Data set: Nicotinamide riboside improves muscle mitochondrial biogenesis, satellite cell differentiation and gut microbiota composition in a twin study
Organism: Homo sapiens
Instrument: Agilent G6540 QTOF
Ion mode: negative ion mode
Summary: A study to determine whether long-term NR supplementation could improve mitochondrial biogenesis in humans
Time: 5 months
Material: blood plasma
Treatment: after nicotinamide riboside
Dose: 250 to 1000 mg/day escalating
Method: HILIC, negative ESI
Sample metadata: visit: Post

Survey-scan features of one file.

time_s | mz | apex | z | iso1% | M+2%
248 | 829.007 | 9.1e2 | - | - | -
248 | 749.010 | 9.0e2 | - | - | -
248 | 256.988 | 8.6e2 | - | - | -
248 | 398.999 | 1.2e3 | - | - | -
248 | 611.000 | 1.1e3 | - | - | -
248 | 266.990 | 9.5e2 | - | - | -
248 | 681.000 | 9.1e2 | - | - | -
248 | 931.010 | 8.7e2 | - | - | -
248 | 717.001 | 8.5e2 | - | - | -
249 | 679.000 | 1.2e3 | - | - | -
249 | 218.989 | 1.1e3 | - | - | -
249 | 526.997 | 1.0e3 | - | - | -
249 | 588.995 | 8.8e2 | - | - | -
249 | 510.998 | 8.7e2 | - | - | -
249 | 674.998 | 8.6e2 | - | - | -
249 | 869.006 | 8.6e2 | - | - | -
249 | 442.989 | 8.2e2 | - | - | -
249 | 384.994 | 1.3e3 | - | - | -
249 | 291.005 | 1.2e3 | - | - | -
249 | 632.999 | 1.1e3 | - | - | -
249 | 532.998 | 1.1e3 | - | - | -
249 | 442.994 | 1.1e3 | - | - | -
249 | 464.996 | 1.0e3 | - | - | -
249 | 636.999 | 1.0e3 | - | - | -
249 | 296.996 | 9.3e2 | - | - | -
249 | 727.000 | 9.1e2 | - | - | -
249 | 494.997 | 8.9e2 | - | - | -
249 | 787.003 | 8.8e2 | - | - | -
249 | 803.009 | 8.4e2 | - | - | -
249 | 791.005 | 8.1e2 | - | - | -
250 | 394.985 | 1.2e3 | - | - | -
250 | 594.997 | 1.1e3 | - | - | -
250 | 697.004 | 1.1e3 | - | - | -
250 | 502.994 | 1.0e3 | - | - | -
250 | 420.998 | 1.0e3 | - | - | -
250 | 356.994 | 9.6e2 | - | - | -
250 | 723.005 | 9.4e2 | - | - | -
250 | 801.007 | 9.3e2 | - | - | -
250 | 699.001 | 8.8e2 | - | - | -
250 | 444.988 | 8.7e2 | - | - | -
250 | 492.993 | 8.7e2 | - | - | -
250 | 663.000 | 8.2e2 | - | - | -
251 | 334.994 | 1.3e3 | - | - | -
251 | 634.999 | 1.2e3 | - | - | -
251 | 607.000 | 1.0e3 | - | - | -
251 | 506.994 | 1.0e3 | - | - | -
251 | 619.002 | 1.0e3 | - | - | -
251 | 424.993 | 9.9e2 | - | - | -
251 | 744.995 | 9.7e2 | - | - | -
251 | 785.003 | 9.7e2 | - | - | -
251 | 629.001 | 9.6e2 | - | - | -
251 | 658.996 | 9.3e2 | - | - | -
251 | 541.000 | 9.3e2 | - | - | -
251 | 609.001 | 9.2e2 | - | - | -
251 | 915.012 | 8.3e2 | - | - | -
251 | 771.010 | 8.2e2 | - | - | -
251 | 468.993 | 1.1e3 | - | - | -
251 | 587.002 | 1.1e3 | - | - | -
251 | 480.996 | 1.1e3 | - | - | -
251 | 428.992 | 1.1e3 | - | - | -
251 | 338.991 | 1.0e3 | - | - | -
251 | 548.999 | 1.0e3 | - | - | -
251 | 252.990 | 1.0e3 | - | - | -
251 | 669.003 | 1.0e3 | - | - | -
251 | 564.997 | 9.9e2 | - | - | -
251 | 558.996 | 9.8e2 | - | - | -
251 | 865.005 | 9.4e2 | - | - | -
252 | 498.997 | 1.3e3 | - | - | -
252 | 693.001 | 1.1e3 | - | - | -
252 | 242.988 | 9.7e2 | - | - | -
252 | 436.993 | 9.5e2 | - | - | -
252 | 412.996 | 9.5e2 | - | - | -
252 | 646.998 | 9.3e2 | - | - | -
252 | 769.003 | 8.5e2 | - | - | -
252 | 715.000 | 8.5e2 | - | - | -
252 | 380.991 | 8.4e2 | - | - | -
252 | 314.993 | 1.3e3 | - | - | -
252 | 598.998 | 1.1e3 | - | - | -
252 | 416.997 | 1.0e3 | - | - | -
252 | 667.002 | 9.6e2 | - | - | -
252 | 728.999 | 9.4e2 | - | - | -
253 | 418.993 | 1.2e3 | - | - | -
253 | 368.989 | 1.1e3 | - | - | -
253 | 354.992 | 1.0e3 | - | - | -
253 | 625.001 | 1.0e3 | - | - | -
253 | 203.083 | 9.7e2 | - | - | -
253 | 597.004 | 9.6e2 | - | - | -
253 | 304.993 | 9.3e2 | - | - | -
253 | 284.998 | 9.0e2 | - | - | -
253 | 590.995 | 9.0e2 | - | - | -
253 | 912.999 | 8.4e2 | - | - | -
253 | 707.003 | 8.4e2 | - | - | -
254 | 580.999 | 1.2e3 | 1 | 38 | -
254 | 482.995 | 1.1e3 | - | - | -
254 | 579.000 | 1.0e3 | - | - | -
254 | 452.996 | 1.0e3 | - | - | -
254 | 775.005 | 1.0e3 | - | - | -
254 | 464.998 | 9.3e2 | - | - | -
254 | 583.005 | 9.3e2 | - | - | -
254 | 406.992 | 9.2e2 | - | - | -
254 | 837.004 | 9.1e2 | - | - | -
254 | 701.002 | 9.1e2 | - | - | -
254 | 366.992 | 9.1e2 | - | - | -
254 | 316.992 | 8.6e2 | - | - | -
254 | 388.995 | 1.1e3 | - | - | -
254 | 733.000 | 1.0e3 | - | - | -
254 | 274.994 | 9.5e2 | - | - | -
254 | 130.993 | 9.5e2 | - | - | -
254 | 410.995 | 8.7e2 | - | - | -
254 | 670.997 | 8.3e2 | - | - | -
254 | 686.994 | 8.3e2 | - | - | -
254 | 378.998 | 8.1e2 | - | - | -
255 | 516.992 | 1.1e3 | - | - | -
255 | 645.000 | 1.1e3 | - | - | -
255 | 734.999 | 9.9e2 | - | - | -
255 | 743.000 | 8.9e2 | - | - | -
255 | 404.991 | 8.6e2 | - | - | -
255 | 392.986 | 8.5e2 | - | - | -
255 | 318.989 | 1.2e3 | - | - | -
255 | 640.994 | 9.3e2 | - | - | -
255 | 532.990 | 8.4e2 | - | - | -
256 | 322.994 | 1.2e3 | - | - | -
256 | 463.000 | 8.7e2 | - | - | -
256 | 524.998 | 8.5e2 | - | - | -
256 | 360.992 | 8.3e2 | - | - | -
256 | 348.998 | 8.3e2 | - | - | -
257 | 318.985 | 1.2e3 | - | - | -
257 | 432.996 | 1.1e3 | - | - | -
257 | 424.989 | 9.9e2 | - | - | -
257 | 394.991 | 9.6e2 | - | - | -
257 | 382.995 | 9.0e2 | - | - | -
257 | 528.993 | 8.7e2 | - | - | -
257 | 591.008 | 8.5e2 | - | - | -
257 | 487.003 | 1.1e3 | - | - | -
257 | 665.000 | 9.7e2 | - | - | -
257 | 230.986 | 8.6e2 | - | - | -
257 | 849.007 | 8.1e2 | - | - | -
258 | 616.999 | 1.0e3 | - | - | -
258 | 531.002 | 9.8e2 | - | - | -
258 | 720.996 | 9.5e2 | - | - | -
258 | 536.996 | 9.3e2 | - | - | -
258 | 346.995 | 8.9e2 | - | - | -
259 | 230.990 | 1.1e3 | - | - | -
259 | 400.996 | 1.1e3 | - | - | -
259 | 334.991 | 1.0e3 | - | - | -
259 | 676.999 | 8.8e2 | - | - | -
259 | 795.002 | 8.6e2 | - | - | -
259 | 644.989 | 8.1e2 | - | - | -
259 | 382.998 | 1.0e3 | - | - | -
259 | 286.991 | 9.8e2 | - | - | -
259 | 638.992 | 8.5e2 | - | - | -
260 | 655.000 | 1.0e3 | - | - | -
260 | 621.000 | 1.0e3 | - | - | -
260 | 316.998 | 9.9e2 | - | - | -
260 | 322.997 | 9.5e2 | - | - | -
260 | 320.995 | 8.7e2 | - | - | -
260 | 661.006 | 8.6e2 | - | - | -
260 | 517.000 | 8.1e2 | - | - | -
260 | 450.995 | 1.1e3 | - | - | -
260 | 486.993 | 9.9e2 | - | - | -
260 | 695.001 | 8.3e2 | - | - | -
261 | 423.000 | 1.3e3 | - | - | -
261 | 500.997 | 1.0e3 | - | - | -
262 | 368.993 | 1.1e3 | - | - | -
262 | 444.987 | 1.0e3 | - | - | -
262 | 577.000 | 1.0e3 | - | - | -
262 | 458.991 | 1.0e3 | - | - | -
262 | 600.999 | 9.5e2 | - | - | -
262 | 373.000 | 9.4e2 | - | - | -
262 | 619.001 | 9.1e2 | - | - | -
262 | 342.989 | 9.0e2 | - | - | -
262 | 565.003 | 9.9e2 | - | - | -
262 | 288.994 | 9.8e2 | - | - | -
262 | 612.998 | 8.8e2 | - | - | -
262 | 512.994 | 8.7e2 | - | - | -
262 | 304.990 | 8.5e2 | - | - | -
262 | 330.994 | 8.2e2 | - | - | -
263 | 656.999 | 1.1e3 | - | - | -
263 | 384.999 | 1.1e3 | - | - | -
263 | 456.995 | 9.4e2 | - | - | -
263 | 785.006 | 9.3e2 | - | - | -
263 | 654.999 | 8.9e2 | - | - | -
263 | 578.991 | 8.5e2 | - | - | -
263 | 563.001 | 1.1e3 | - | - | -
263 | 284.997 | 1.0e3 | - | - | -
263 | 540.997 | 9.4e2 | - | - | -
263 | 238.994 | 9.3e2 | - | - | -
263 | 362.992 | 9.2e2 | - | - | -
263 | 296.995 | 9.2e2 | - | - | -
263 | 406.993 | 9.0e2 | - | - | -
263 | 763.006 | 8.6e2 | - | - | -
264 | 341.000 | 9.7e2 | - | - | -
264 | 611.005 | 8.5e2 | - | - | -
264 | 262.992 | 8.1e2 | - | - | -
265 | 374.994 | 1.3e3 | - | - | -
265 | 468.996 | 1.1e3 | - | - | -
265 | 482.997 | 1.0e3 | - | - | -
265 | 488.995 | 1.0e3 | - | - | -
265 | 552.999 | 9.1e2 | - | - | -
265 | 617.002 | 8.4e2 | - | - | -
265 | 510.997 | 8.3e2 | - | - | -
265 | 350.996 | 1.2e3 | - | - | -
265 | 318.990 | 1.2e3 | - | - | -
265 | 434.995 | 1.1e3 | - | - | -
265 | 406.998 | 1.0e3 | - | - | -
265 | 259.000 | 1.0e3 | - | - | -
265 | 538.995 | 9.8e2 | - | - | -
265 | 364.992 | 9.6e2 | - | - | -
265 | 680.998 | 9.5e2 | - | - | -
265 | 642.997 | 9.3e2 | - | - | -
265 | 673.002 | 8.9e2 | - | - | -
265 | 529.003 | 8.8e2 | - | - | -
265 | 703.003 | 8.6e2 | - | - | -
265 | 606.994 | 8.5e2 | - | - | -
265 | 899.003 | 8.3e2 | - | - | -
265 | 424.993 | 8.2e2 | - | - | -
265 | 388.998 | 8.1e2 | - | - | -
266 | 530.999 | 1.3e3 | - | - | -
266 | 708.995 | 1.2e3 | - | - | -
266 | 334.994 | 1.1e3 | - | - | -
266 | 548.996 | 1.1e3 | - | - | -
266 | 560.998 | 1.1e3 | - | - | -
266 | 725.001 | 1.0e3 | - | - | -
266 | 314.991 | 9.9e2 | - | - | -
266 | 394.987 | 9.6e2 | - | - | -
266 | 586.999 | 9.6e2 | - | - | -
266 | 370.998 | 9.1e2 | - | - | -
266 | 631.003 | 8.9e2 | - | - | -
266 | 292.991 | 8.7e2 | - | - | -
266 | 666.994 | 8.4e2 | - | - | -
266 | 689.004 | 8.4e2 | - | - | -
266 | 603.001 | 8.3e2 | - | - | -
266 | 396.993 | 1.2e3 | - | - | -
266 | 472.997 | 1.1e3 | - | - | -
266 | 739.004 | 1.1e3 | - | - | -
266 | 328.986 | 1.0e3 | - | - | -
266 | 502.997 | 1.0e3 | - | - | -
266 | 751.008 | 9.9e2 | - | - | -
266 | 583.003 | 9.8e2 | - | - | -
266 | 542.995 | 9.7e2 | - | - | -
266 | 506.995 | 9.7e2 | - | - | -
266 | 744.992 | 8.5e2 | - | - | -
267 | 480.994 | 1.0e3 | - | - | -
267 | 505.003 | 1.0e3 | - | - | -
267 | 568.997 | 1.0e3 | - | - | -
267 | 640.994 | 9.5e2 | - | - | -
267 | 426.991 | 9.5e2 | - | - | -
267 | 533.002 | 8.9e2 | - | - | -
267 | 853.009 | 8.6e2 | - | - | -
268 | 300.993 | 1.2e3 | - | - | -
268 | 452.996 | 1.0e3 | - | - | -
268 | 454.999 | 1.0e3 | - | - | -
268 | 607.002 | 9.6e2 | - | - | -
268 | 456.992 | 9.4e2 | - | - | -
268 | 462.999 | 9.3e2 | - | - | -
268 | 180.989 | 9.0e2 | - | - | -
268 | 446.995 | 8.8e2 | - | - | -
268 | 388.995 | 8.4e2 | - | - | -
268 | 438.997 | 1.1e3 | - | - | -
268 | 367.000 | 1.1e3 | - | - | -
268 | 627.004 | 1.1e3 | - | - | -
268 | 360.989 | 1.0e3 | - | - | -
268 | 674.997 | 8.6e2 | - | - | -
268 | 516.995 | 8.3e2 | - | - | -
268 | 404.998 | 8.1e2 | - | - | -
269 | 376.989 | 1.3e3 | - | - | -
269 | 342.987 | 1.1e3 | - | - | -
269 | 585.003 | 1.1e3 | - | - | -
269 | 230.988 | 1.0e3 | - | - | -
269 | 256.991 | 9.0e2 | - | - | -
269 | 382.994 | 8.9e2 | - | - | -
269 | 494.995 | 8.8e2 | - | - | -
270 | 374.989 | 1.1e3 | - | - | -
270 | 318.985 | 9.9e2 | - | - | -
270 | 466.997 | 9.8e2 | - | - | -
270 | 597.000 | 9.0e2 | - | - | -
270 | 644.990 | 8.7e2 | - | - | -
270 | 344.983 | 1.3e3 | - | - | -
270 | 470.994 | 1.1e3 | - | - | -
270 | 436.992 | 1.1e3 | - | - | -
270 | 487.002 | 9.6e2 | - | - | -
270 | 658.994 | 8.6e2 | - | - | -
270 | 705.000 | 8.4e2 | - | - | -
271 | 400.993 | 1.1e3 | - | - | -
271 | 632.996 | 1.0e3 | - | - | -
271 | 354.990 | 9.7e2 | - | - | -
271 | 600.994 | 9.7e2 | - | - | -
271 | 522.999 | 9.4e2 | - | - | -
271 | 274.991 | 9.3e2 | - | - | -
271 | 757.004 | 9.1e2 | - | - | -
271 | 330.998 | 8.3e2 | - | - | -
271 | 500.995 | 1.0e3 | - | - | -
271 | 302.994 | 9.9e2 | - | - | -
271 | 418.990 | 9.8e2 | - | - | -
271 | 428.991 | 9.6e2 | - | - | -
271 | 236.983 | 9.3e2 | - | - | -
271 | 414.993 | 8.1e2 | - | - | -
271 | 420.997 | 8.1e2 | - | - | -
272 | 739.011 | 1.2e3 | - | - | -
272 | 478.995 | 1.1e3 | - | - | -
272 | 324.995 | 9.6e2 | - | - | -
273 | 292.987 | 1.0e3 | - | - | -
273 | 392.994 | 8.9e2 | - | - | -
273 | 270.998 | 8.6e2 | - | - | -
273 | 747.000 | 8.1e2 | - | - | -
273 | 336.994 | 1.0e3 | - | - | -
273 | 374.992 | 8.9e2 | - | - | -
273 | 506.988 | 8.8e2 | - | - | -
273 | 653.001 | 8.3e2 | - | - | -
273 | 544.992 | 8.2e2 | - | - | -
277 | 1404.743 | 1.0e3 | - | - | -
279 | 1472.731 | 9.2e2 | - | - | -
279 | 1200.786 | 1.2e3 | - | - | -
279 | 1268.771 | 1.2e3 | - | - | -
280 | 1030.813 | 1.0e3 | - | - | -
281 | 1234.776 | 8.1e2 | - | - | -
281 | 1098.802 | 9.6e2 | - | - | -
282 | 962.826 | 1.2e3 | - | - | -
282 | 826.852 | 9.4e2 | - | - | -
282 | 758.864 | 8.5e2 | - | - | -
284 | 250.996 | 9.6e2 | - | - | -
284 | 240.992 | 9.4e2 | - | - | -
284 | 423.002 | 9.0e2 | - | - | -
284 | 376.992 | 1.0e3 | - | - | -
285 | 406.995 | 1.0e3 | - | - | -
285 | 394.985 | 9.0e2 | - | - | -
285 | 495.000 | 8.9e2 | - | - | -
286 | 324.994 | 1.1e3 | - | - | -
286 | 464.997 | 8.4e2 | - | - | -
286 | 438.995 | 8.4e2 | - | - | -
286 | 482.991 | 8.1e2 | - | - | -
287 | 382.993 | 9.8e2 | - | - | -
287 | 428.993 | 8.2e2 | - | - | -
288 | 572.995 | 1.2e3 | - | - | -
288 | 374.990 | 1.0e3 | - | - | -
288 | 308.995 | 1.0e3 | - | - | -
288 | 424.987 | 8.3e2 | - | - | -
288 | 790.996 | 8.3e2 | - | - | -
288 | 226.996 | 8.2e2 | - | - | -
289 | 458.991 | 9.8e2 | - | - | -
289 | 448.997 | 9.0e2 | - | - | -
289 | 476.985 | 8.7e2 | - | - | -
289 | 646.857 | 8.5e2 | - | - | -
289 | 547.000 | 8.2e2 | - | - | -
290 | 502.998 | 1.2e3 | - | - | -
290 | 390.998 | 1.1e3 | - | - | -
290 | 578.868 | 9.5e2 | - | - | -
290 | 316.986 | 9.4e2 | - | - | -
290 | 544.991 | 8.1e2 | - | - | -
290 | 356.993 | 1.0e3 | - | - | -
290 | 468.992 | 8.5e2 | - | - | -
290 | 368.987 | 8.4e2 | - | - | -
291 | 300.993 | 1.0e3 | - | - | -
291 | 574.996 | 8.3e2 | - | - | -
292 | 326.990 | 1.2e3 | - | - | -
292 | 400.990 | 1.1e3 | - | - | -
292 | 604.995 | 9.6e2 | - | - | -
292 | 426.989 | 8.7e2 | - | - | -
292 | 510.882 | 9.3e2 | - | - | -
292 | 582.991 | 9.2e2 | - | - | -
292 | 587.002 | 9.0e2 | - | - | -
292 | 538.995 | 8.4e2 | - | - | -
293 | 450.993 | 9.7e2 | - | - | -
293 | 456.994 | 9.2e2 | - | - | -
293 | 442.894 | 8.9e2 | - | - | -
293 | 550.999 | 8.2e2 | - | - | -
293 | 470.997 | 1.2e3 | - | - | -
293 | 338.993 | 9.8e2 | - | - | -
293 | 186.103 | 8.3e2 | - | - | -
293 | 472.990 | 8.1e2 | - | - | -
294 | 652.996 | 8.5e2 | - | - | -
294 | 432.994 | 8.5e2 | - | - | -
294 | 664.998 | 8.5e2 | - | - | -
294 | 570.996 | 8.1e2 | - | - | -
295 | 524.995 | 9.4e2 | - | - | -
295 | 697.007 | 8.2e2 | - | - | -
296 | 235.008 | 1.1e3 | - | - | -
296 | 256.988 | 9.1e2 | - | - | -
296 | 705.002 | 8.1e2 | - | - | -
296 | 400.998 | 1.2e3 | - | - | -
297 | 490.997 | 1.1e3 | - | - | -
297 | 540.995 | 8.5e2 | - | - | -
297 | 612.997 | 8.3e2 | - | - | -
298 | 520.999 | 9.4e2 | - | - | -
298 | 520.994 | 9.1e2 | - | - | -
298 | 476.992 | 8.1e2 | - | - | -
299 | 280.985 | 9.4e2 | - | - | -
299 | 430.991 | 9.2e2 | - | - | -
299 | 336.990 | 8.9e2 | - | - | -
299 | 388.993 | 8.7e2 | - | - | -
299 | 658.997 | 8.1e2 | - | - | -
299 | 672.995 | 8.8e2 | - | - | -
299 | 382.995 | 8.3e2 | - | - | -
301 | 390.998 | 1.1e3 | - | - | -
301 | 350.995 | 9.8e2 | - | - | -
301 | 661.004 | 9.1e2 | - | - | -
301 | 372.994 | 8.9e2 | - | - | -
301 | 436.994 | 8.9e2 | - | - | -
301 | 322.997 | 8.7e2 | - | - | -
301 | 452.990 | 8.3e2 | - | - | -
